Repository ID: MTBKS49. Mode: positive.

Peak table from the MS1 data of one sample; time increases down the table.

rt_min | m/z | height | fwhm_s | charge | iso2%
4.33 | 502.020 | 1.2e2 | 3 | 1 | -
4.33 | 706.089 | 9.4e1 | 4 | - | -
4.33 | 671.080 | 9.0e1 | 2 | - | -
4.33 | 719.056 | 4.7e1 | 4 | - | -
4.34 | 128.952 | 5.3e1 | 29 | - | -
4.34 | 460.020 | 4.6e1 | 4 | - | -
4.36 | 147.937 | 7.8e1 | 3 | - | -
4.36 | 114.960 | 4.8e1 | 13 | - | -
4.36 | 145.954 | 9.8e1 | 20 | - | -
4.36 | 101.966 | 9.7e1 | 19 | - | -
4.36 | 771.239 | 7.5e1 | 3 | - | -
4.36 | 186.980 | 7.4e1 | 2 | - | -
4.36 | 142.992 | 3.8e1 | 5 | - | -
4.37 | 125.967 | 6.2e1 | 15 | - | -
4.37 | 178.991 | 4.8e1 | 12 | - | -
4.39 | 597.166 | 9.1e1 | 3 | - | -
4.40 | 177.053 | 4.7e1 | 17 | - | -
4.41 | 512.203 | 3.8e1 | 4 | - | -
4.41 | 223.106 | 1.4e2 | 4 | 1 | -
4.41 | 233.090 | 1.3e2 | 3 | - | -
4.41 | 333.092 | 7.3e1 | 2 | - | -
4.41 | 382.842 | 3.9e1 | 10 | - | -
4.41 | 201.064 | 3.8e1 | 2 | - | -
4.41 | 381.839 | 3.8e1 | 8 | - | -
4.42 | 206.079 | 1.6e2 | 3 | - | -
4.42 | 399.023 | 9.2e1 | 3 | - | -
4.43 | 178.993 | 4.7e1 | 13 | - | -
4.44 | 465.106 | 6.5e1 | 4 | - | -
4.45 | 579.152 | 1.2e2 | 3 | - | -
4.45 | 140.994 | 9.5e1 | 23 | - | -
4.45 | 462.060 | 6.7e1 | 3 | 2 | -
4.45 | 865.203 | 3.8e1 | 3 | - | -
4.46 | 160.075 | 1.6e2 | 3 | - | -
4.46 | 186.971 | 1.2e2 | 7 | - | -
4.46 | 715.171 | 8.5e1 | 3 | - | -
4.46 | 133.974 | 5.0e1 | 5 | - | -
4.46 | 128.951 | 5.0e1 | 6 | - | -
4.46 | 146.063 | 4.7e1 | 30 | - | -
4.47 | 141.960 | 8.9e1 | 6 | - | -
4.49 | 225.146 | 5.3e1 | 2 | - | -
